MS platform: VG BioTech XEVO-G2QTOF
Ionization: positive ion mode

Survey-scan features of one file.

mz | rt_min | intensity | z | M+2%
182.958 | 9.92 | 1.7e2 | - | -
143.957 | 9.92 | 1.4e2 | - | -
497.331 | 9.92 | 1.3e2 | - | -
142.991 | 9.93 | 1.3e2 | - | -
281.248 | 9.93 | 3.4e2 | - | -
130.053 | 9.93 | 3.0e2 | - | -
255.230 | 9.93 | 2.0e2 | - | -
182.963 | 9.93 | 1.9e2 | - | -
223.986 | 9.94 | 2.5e2 | - | -
283.264 | 9.94 | 2.4e2 | - | -
130.049 | 9.94 | 1.7e2 | - | -
169.085 | 9.94 | 1.7e2 | - | -
156.990 | 9.94 | 2.0e2 | - | -
354.408 | 9.95 | 2.4e2 | - | -
109.519 | 9.95 | 1.3e2 | - | -
186.985 | 9.96 | 3.0e2 | - | -
109.523 | 9.96 | 1.8e2 | - | -
241.214 | 9.97 | 1.5e2 | - | -
149.988 | 9.97 | 1.3e2 | - | -
112.516 | 9.97 | 2.2e2 | - | -
224.164 | 9.97 | 2.1e2 | - | -
101.070 | 9.97 | 1.4e2 | - | -
186.982 | 9.98 | 3.6e2 | - | -
141.985 | 9.98 | 2.4e2 | - | -
106.086 | 9.98 | 1.7e2 | - | -
195.992 | 9.98 | 1.5e2 | - | -
110.020 | 9.99 | 1.9e2 | - | -
158.963 | 9.99 | 1.7e2 | - | -
281.252 | 9.99 | 1.7e2 | - | -
113.022 | 9.99 | 1.8e2 | - | -
297.238 | 10.00 | 1.6e2 | - | -
188.959 | 10.00 | 2.4e2 | - | -
142.120 | 10.00 | 2.2e2 | - | -
283.268 | 10.01 | 2.6e2 | - | -
149.930 | 10.01 | 2.0e2 | - | -
409.269 | 10.01 | 1.4e2 | - | -
91.503 | 10.01 | 3.6e2 | - | -
131.534 | 10.01 | 2.9e2 | - | -
421.275 | 10.01 | 1.7e2 | - | -
163.035 | 10.02 | 2.1e2 | - | -
176.090 | 10.02 | 1.6e2 | - | -
188.953 | 10.03 | 1.3e2 | - | -
223.989 | 10.05 | 2.8e2 | - | -
132.532 | 10.05 | 1.8e2 | - | -
109.522 | 10.05 | 1.4e2 | - | -
224.159 | 10.06 | 1.7e2 | - | -
130.049 | 10.06 | 2.0e2 | - | -
112.519 | 10.07 | 2.9e2 | - | -
317.116 | 10.07 | 2.2e2 | - | -
171.149 | 10.07 | 1.9e2 | - | -
195.998 | 10.07 | 1.4e2 | - | -
283.261 | 10.07 | 3.1e2 | - | -
158.960 | 10.07 | 1.8e2 | - | -
158.003 | 10.07 | 1.4e2 | - | -
142.990 | 10.08 | 1.9e2 | - | -
186.983 | 10.08 | 4.4e2 | - | -
223.985 | 10.08 | 2.5e2 | - | -
160.098 | 10.08 | 1.6e2 | - | -
255.234 | 10.08 | 1.3e2 | - | -
94.046 | 10.09 | 1.9e2 | - | -
110.021 | 10.09 | 2.1e2 | - | -
190.953 | 10.09 | 1.4e2 | - | -
158.986 | 10.09 | 1.3e2 | - | -
90.508 | 10.10 | 4.0e2 | - | -
281.249 | 10.10 | 2.2e2 | - | -
188.956 | 10.10 | 1.4e2 | - | -
182.961 | 10.10 | 2.2e2 | - | -
151.034 | 10.10 | 1.9e2 | - | -
195.991 | 10.10 | 1.7e2 | - | -
91.503 | 10.10 | 3.7e2 | - | -
140.996 | 10.10 | 2.9e2 | - | -
148.060 | 10.10 | 2.7e2 | - | -
131.532 | 10.10 | 2.4e2 | - | -
190.959 | 10.10 | 1.5e2 | - | -
116.070 | 10.10 | 1.3e2 | - | -
132.528 | 10.10 | 1.3e2 | - | -
280.161 | 10.11 | 1.6e2 | - | -
99.513 | 10.11 | 1.3e2 | - | -
279.159 | 10.11 | 4.5e2 | - | -
112.519 | 10.11 | 3.0e2 | - | -
176.090 | 10.11 | 1.8e2 | - | -
94.044 | 10.11 | 1.6e2 | - | -
106.083 | 10.11 | 1.3e2 | - | -
186.982 | 10.12 | 3.7e2 | - | -
142.123 | 10.12 | 2.4e2 | - | -
130.052 | 10.12 | 2.2e2 | - | -
205.088 | 10.12 | 2.1e2 | - | -
132.531 | 10.12 | 1.4e2 | - | -
114.017 | 10.12 | 2.0e2 | - | -
381.081 | 10.13 | 1.4e2 | - | -
141.984 | 10.14 | 2.1e2 | - | -
190.959 | 10.14 | 2.2e2 | - | -
163.043 | 10.14 | 2.1e2 | - | -
205.081 | 10.14 | 1.4e2 | - | -
112.516 | 10.15 | 2.3e2 | - | -
186.979 | 10.16 | 3.2e2 | - | -
190.952 | 10.16 | 1.4e2 | - | -
140.996 | 10.16 | 1.9e2 | - | -
153.129 | 10.17 | 1.3e2 | - | -
163.039 | 10.17 | 2.6e2 | - | -
255.233 | 10.18 | 2.0e2 | - | -
195.993 | 10.18 | 1.4e2 | - | -
156.990 | 10.19 | 3.3e2 | - | -
94.046 | 10.19 | 2.0e2 | - | -
160.982 | 10.19 | 1.4e2 | - | -
147.927 | 10.19 | 1.3e2 | - | -
113.016 | 10.19 | 3.6e2 | - | -
85.075 | 10.19 | 2.1e2 | - | -
188.960 | 10.19 | 1.5e2 | - | -
284.916 | 10.19 | 2.0e2 | - | -
147.932 | 10.19 | 1.6e2 | - | -
158.963 | 10.19 | 1.5e2 | - | -
110.019 | 10.20 | 1.8e2 | - | -
101.070 | 10.20 | 1.9e2 | - | -
256.913 | 10.20 | 1.3e2 | - | -
283.262 | 10.23 | 5.0e2 | - | -
112.522 | 10.23 | 1.9e2 | - | -
224.168 | 10.23 | 1.9e2 | - | -
140.999 | 10.23 | 2.1e2 | - | -
409.279 | 10.23 | 1.3e2 | - | -
223.988 | 10.24 | 3.3e2 | - | -
142.122 | 10.24 | 1.8e2 | - | -
267.267 | 10.24 | 1.4e2 | - | -
188.959 | 10.24 | 2.0e2 | - | -
190.957 | 10.24 | 1.9e2 | - | -
449.114 | 10.24 | 1.5e2 | - | -
102.127 | 10.24 | 1.4e2 | - | -
182.960 | 10.25 | 2.3e2 | - | -
165.985 | 10.25 | 1.6e2 | - | -
94.044 | 10.25 | 1.3e2 | - | -
130.048 | 10.26 | 3.0e2 | - | -
224.164 | 10.26 | 2.6e2 | - | -
156.988 | 10.26 | 1.7e2 | - | -
104.106 | 10.26 | 1.7e2 | - | -
140.994 | 10.27 | 2.1e2 | - | -
130.052 | 10.27 | 2.6e2 | - | -
106.086 | 10.27 | 1.5e2 | - | -
147.934 | 10.27 | 1.4e2 | - | -
160.096 | 10.27 | 1.3e2 | - | -
381.073 | 10.27 | 1.4e2 | - | -
284.904 | 10.28 | 2.2e2 | - | -
148.060 | 10.28 | 2.1e2 | - | -
110.018 | 10.28 | 2.0e2 | - | -
131.534 | 10.29 | 2.8e2 | - | -
176.093 | 10.29 | 1.5e2 | - | -
90.509 | 10.29 | 5.1e2 | - | -
186.982 | 10.29 | 3.2e2 | 1 | -
297.240 | 10.29 | 1.9e2 | - | -
182.956 | 10.29 | 1.4e2 | - | -
94.045 | 10.30 | 1.8e2 | - | -
151.035 | 10.30 | 1.6e2 | - | -
149.928 | 10.31 | 2.0e2 | - | -
132.531 | 10.31 | 1.5e2 | - | -
109.521 | 10.31 | 1.3e2 | - | -
163.037 | 10.31 | 2.8e2 | - | -
224.158 | 10.31 | 1.8e2 | - | -
279.236 | 10.32 | 1.4e2 | - | -
409.270 | 10.33 | 2.7e2 | - | -
268.083 | 10.33 | 1.8e2 | - | -
757.207 | 10.33 | 1.4e2 | - | -
102.032 | 10.33 | 1.3e2 | - | -
188.961 | 10.33 | 1.9e2 | - | -
284.268 | 10.33 | 1.6e2 | - | -
176.093 | 10.33 | 1.4e2 | - | -
112.520 | 10.34 | 3.5e2 | - | -
449.109 | 10.34 | 1.8e2 | - | -
160.097 | 10.34 | 1.5e2 | - | -
130.050 | 10.34 | 2.9e2 | - | -
140.994 | 10.34 | 1.8e2 | - | -
297.239 | 10.34 | 1.5e2 | - | -
408.269 | 10.35 | 2.4e2 | - | -
381.081 | 10.35 | 2.0e2 | - | -
113.018 | 10.36 | 2.6e2 | - | -
223.988 | 10.36 | 3.9e2 | - | -
224.166 | 10.36 | 3.3e2 | - | -
195.992 | 10.36 | 1.3e2 | - | -
186.979 | 10.37 | 3.1e2 | - | -
284.910 | 10.37 | 2.2e2 | - | -
284.904 | 10.37 | 1.4e2 | - | -
281.250 | 10.37 | 2.0e2 | - | -
188.954 | 10.37 | 2.0e2 | - | -
110.020 | 10.40 | 2.6e2 | - | -
182.961 | 10.40 | 2.4e2 | - | -
149.930 | 10.40 | 2.2e2 | - | -
99.512 | 10.40 | 1.7e2 | - | -
190.957 | 10.40 | 2.4e2 | - | -
151.037 | 10.40 | 1.6e2 | - | -
142.123 | 10.41 | 3.0e2 | - | -
142.990 | 10.41 | 2.0e2 | - | -
85.076 | 10.41 | 1.7e2 | - | -
132.529 | 10.41 | 1.5e2 | - | -
113.020 | 10.42 | 3.1e2 | - | -
94.045 | 10.42 | 2.4e2 | - | -
178.993 | 10.42 | 1.5e2 | - | -
163.035 | 10.43 | 1.7e2 | - | -
130.048 | 10.43 | 2.8e2 | - | -
112.516 | 10.43 | 2.3e2 | - | -
156.993 | 10.44 | 2.1e2 | - | -
173.135 | 10.45 | 2.9e2 | - | -
131.532 | 10.45 | 2.8e2 | - | -
207.162 | 10.45 | 1.3e2 | - | -
148.062 | 10.46 | 2.5e2 | - | -
91.505 | 10.46 | 2.8e2 | - | -
85.077 | 10.46 | 1.6e2 | - | -
439.191 | 10.46 | 1.8e2 | - | -
147.078 | 10.46 | 1.6e2 | - | -
109.523 | 10.47 | 2.8e2 | - | -
255.230 | 10.47 | 2.8e2 | - | -
267.269 | 10.47 | 2.2e2 | - | -
101.072 | 10.47 | 1.9e2 | - | -
256.915 | 10.47 | 1.5e2 | - | -
284.263 | 10.48 | 1.8e2 | - | -
279.092 | 10.48 | 1.5e2 | - | -
408.261 | 10.48 | 1.4e2 | - | -
173.131 | 10.48 | 4.1e2 | - | -
255.208 | 10.48 | 3.5e2 | - | -
156.990 | 10.48 | 1.8e2 | - | -
255.213 | 10.49 | 4.8e2 | - | -
148.062 | 10.49 | 3.0e2 | - | -
267.273 | 10.49 | 1.8e2 | - | -
130.051 | 10.49 | 4.3e2 | - | -
223.985 | 10.49 | 2.8e2 | - | -
140.997 | 10.50 | 1.8e2 | - | -
279.228 | 10.50 | 1.6e2 | - | -
110.017 | 10.50 | 1.4e2 | - | -
90.501 | 10.50 | 3.4e2 | - | -
112.520 | 10.50 | 2.9e2 | - | -
147.931 | 10.50 | 2.2e2 | - | -
284.910 | 10.50 | 2.2e2 | - | -
141.982 | 10.51 | 3.1e2 | - | -
156.988 | 10.51 | 1.7e2 | - | -
147.928 | 10.51 | 1.6e2 | - | -
351.292 | 10.51 | 1.6e2 | - | -
91.500 | 10.52 | 3.4e2 | - | -
195.991 | 10.52 | 2.0e2 | - | -
301.207 | 10.52 | 1.5e2 | - | -
113.017 | 10.52 | 3.6e2 | - | -
255.233 | 10.53 | 2.6e2 | - | -
284.905 | 10.53 | 2.4e2 | - | -
615.397 | 10.53 | 2.0e2 | - | -
297.240 | 10.53 | 1.5e2 | - | -
616.407 | 10.53 | 1.6e2 | - | -
153.959 | 10.53 | 1.6e2 | - | -
149.930 | 10.54 | 1.9e2 | - | -
349.201 | 10.54 | 1.7e2 | - | -
160.983 | 10.54 | 1.7e2 | - | -
171.147 | 10.54 | 1.7e2 | - | -
255.216 | 10.54 | 1.4e2 | - | -
299.197 | 10.55 | 2.4e2 | - | -
267.266 | 10.55 | 2.2e2 | - | -
632.404 | 10.55 | 1.6e2 | - | -
114.017 | 10.55 | 1.4e2 | - | -
141.979 | 10.55 | 2.4e2 | - | -
91.500 | 10.58 | 3.4e2 | - | -
449.113 | 10.58 | 2.0e2 | - | -
190.956 | 10.58 | 3.1e2 | - | -
615.407 | 10.58 | 3.1e2 | - | -
163.038 | 10.58 | 3.1e2 | - | -
169.084 | 10.58 | 1.8e2 | - | -
633.412 | 10.58 | 1.7e2 | - | -
110.019 | 10.59 | 2.8e2 | - | -
188.958 | 10.59 | 1.9e2 | - | -
111.118 | 10.59 | 1.6e2 | - | -
279.232 | 10.59 | 1.5e2 | - | -
158.958 | 10.59 | 1.3e2 | - | -
106.085 | 10.59 | 1.8e2 | - | -
101.071 | 10.59 | 1.5e2 | - | -
140.996 | 10.60 | 2.5e2 | - | -
165.981 | 10.60 | 1.7e2 | - | -
130.048 | 10.60 | 1.3e2 | - | -
315.198 | 10.60 | 1.8e2 | - | -
354.931 | 10.60 | 1.4e2 | - | -
85.077 | 10.60 | 1.7e2 | - | -
284.264 | 10.60 | 1.6e2 | - | -
190.952 | 10.61 | 1.5e2 | - | -
148.057 | 10.61 | 1.3e2 | - | -
186.980 | 10.62 | 3.6e2 | - | -
131.533 | 10.62 | 2.6e2 | - | -
171.146 | 10.62 | 2.0e2 | - | -
223.988 | 10.62 | 4.9e2 | - | -
169.088 | 10.62 | 1.4e2 | - | -
299.200 | 10.62 | 2.5e2 | - | -
85.074 | 10.63 | 2.0e2 | - | -
284.914 | 10.63 | 1.3e2 | - | -
153.127 | 10.63 | 1.3e2 | - | -
349.203 | 10.64 | 1.6e2 | - | -
199.167 | 10.64 | 1.3e2 | - | -
111.116 | 10.64 | 1.3e2 | - | -
224.162 | 10.65 | 1.5e2 | - | -
165.983 | 10.65 | 2.2e2 | - | -
149.931 | 10.66 | 2.2e2 | - | -
85.076 | 10.66 | 2.0e2 | - | -
284.910 | 10.66 | 3.0e2 | - | -
160.985 | 10.66 | 1.8e2 | - | -
102.124 | 10.67 | 1.3e2 | - | -
178.991 | 10.67 | 1.8e2 | - | -
188.956 | 10.68 | 2.4e2 | - | -
255.229 | 10.68 | 2.2e2 | - | -
156.991 | 10.68 | 1.7e2 | - | -
284.914 | 10.69 | 2.9e2 | - | -
147.936 | 10.69 | 1.7e2 | - | -
141.981 | 10.70 | 3.0e2 | - | -
140.993 | 10.70 | 2.2e2 | - | -
281.251 | 10.70 | 1.6e2 | - | -
315.197 | 10.70 | 1.3e2 | - | -
283.266 | 10.70 | 4.9e2 | - | -
130.048 | 10.71 | 1.7e2 | - | -
165.983 | 10.71 | 1.4e2 | - | -
633.406 | 10.72 | 1.7e2 | - | -
182.957 | 10.72 | 1.6e2 | - | -
265.252 | 10.72 | 1.7e2 | - | -
132.531 | 10.72 | 1.4e2 | - | -
615.405 | 10.72 | 2.2e2 | - | -
156.989 | 10.72 | 1.8e2 | - | -
169.085 | 10.72 | 1.6e2 | - | -
112.518 | 10.75 | 4.3e2 | - | -
141.983 | 10.75 | 3.0e2 | - | -
91.502 | 10.75 | 3.0e2 | - | -
354.404 | 10.75 | 2.5e2 | - | -
148.061 | 10.75 | 1.7e2 | - | -
99.512 | 10.75 | 1.5e2 | - | -
111.520 | 10.75 | 5.7e2 | - | -
113.017 | 10.75 | 4.2e2 | - | -
110.020 | 10.75 | 3.1e2 | - | -
140.995 | 10.75 | 2.9e2 | - | -
131.533 | 10.75 | 2.8e2 | - | -
195.993 | 10.75 | 1.4e2 | - | -
114.017 | 10.76 | 2.0e2 | - | -
286.908 | 10.76 | 1.6e2 | - | -
104.108 | 10.76 | 1.5e2 | - | -
101.068 | 10.76 | 1.7e2 | - | -
85.078 | 10.76 | 1.6e2 | - | -
171.148 | 10.78 | 2.8e2 | - | -
186.983 | 10.78 | 2.0e2 | - | -
171.152 | 10.79 | 2.2e2 | - | -
112.520 | 10.79 | 2.2e2 | - | -
163.038 | 10.80 | 2.2e2 | - | -
1088.241 | 10.81 | 1.4e2 | 1 | -
110.019 | 10.82 | 2.8e2 | - | -
255.235 | 10.82 | 2.8e2 | - | -
616.408 | 10.82 | 2.1e2 | - | -
445.297 | 10.83 | 2.0e2 | - | -
1087.912 | 10.83 | 1.4e2 | - | -
1088.900 | 10.83 | 2.3e2 | - | -
240.156 | 10.84 | 1.6e2 | - | -
299.257 | 10.85 | 2.5e2 | - | -
401.269 | 10.85 | 2.1e2 | - | -
319.283 | 10.85 | 1.5e2 | - | -
255.231 | 10.86 | 5.7e2 | - | -
363.312 | 10.86 | 2.4e2 | - | -
381.079 | 10.86 | 1.8e2 | - | -
163.039 | 10.86 | 1.7e2 | - | -
297.242 | 10.86 | 5.9e2 | - | -
245.222 | 10.86 | 2.8e2 | - | -
449.110 | 10.86 | 2.1e2 | - | -
173.132 | 10.86 | 1.9e2 | - | -
614.488 | 10.86 | 1.9e2 | - | -
299.262 | 10.86 | 1.8e2 | - | -
109.100 | 10.86 | 1.8e2 | - | -
422.386 | 10.86 | 1.5e2 | - | -
591.388 | 10.87 | 3.2e2 | - | -
264.242 | 10.87 | 2.1e2 | - | -
321.220 | 10.87 | 1.4e2 | - | -
633.421 | 10.88 | 5.9e2 | - | -
109.521 | 10.88 | 3.0e2 | - | -
746.563 | 10.88 | 2.4e2 | - | -
509.412 | 10.88 | 1.8e2 | - | -
614.501 | 10.88 | 1.8e2 | - | -
182.963 | 10.88 | 1.6e2 | - | -
767.491 | 10.88 | 1.5e2 | - | -
253.213 | 10.88 | 1.5e2 | - | -
265.250 | 10.91 | 4.8e2 | - | -
153.131 | 10.91 | 3.7e2 | - | -
235.137 | 10.91 | 3.1e2 | - | -
466.412 | 10.91 | 2.8e2 | - | -
349.203 | 10.91 | 2.8e2 | - | -
658.505 | 10.91 | 2.2e2 | - | -
391.281 | 10.91 | 2.0e2 | - | -
392.283 | 10.91 | 1.5e2 | - | -
421.354 | 10.92 | 5.1e2 | - | -
622.280 | 10.92 | 3.7e2 | - | -
373.256 | 10.92 | 3.0e2 | - | -
422.375 | 10.92 | 2.8e2 | - | -
394.355 | 10.92 | 2.4e2 | - | -
466.391 | 10.92 | 2.3e2 | - | -
352.330 | 10.92 | 2.2e2 | - | -
241.217 | 10.92 | 2.2e2 | - | -
449.103 | 10.92 | 2.0e2 | - | -
111.520 | 10.92 | 1.9e2 | - | -
665.406 | 10.92 | 1.9e2 | - | -
235.170 | 10.92 | 1.6e2 | - | -
163.111 | 10.94 | 6.0e2 | - | -
634.436 | 10.94 | 5.9e2 | - | -
291.194 | 10.94 | 4.4e2 | - | -
591.398 | 10.94 | 3.6e2 | - | -
333.299 | 10.94 | 3.5e2 | - | -
598.402 | 10.94 | 3.4e2 | - | -
409.271 | 10.94 | 3.0e2 | - | -
251.162 | 10.94 | 2.7e2 | - | -
655.367 | 10.94 | 2.6e2 | - | -
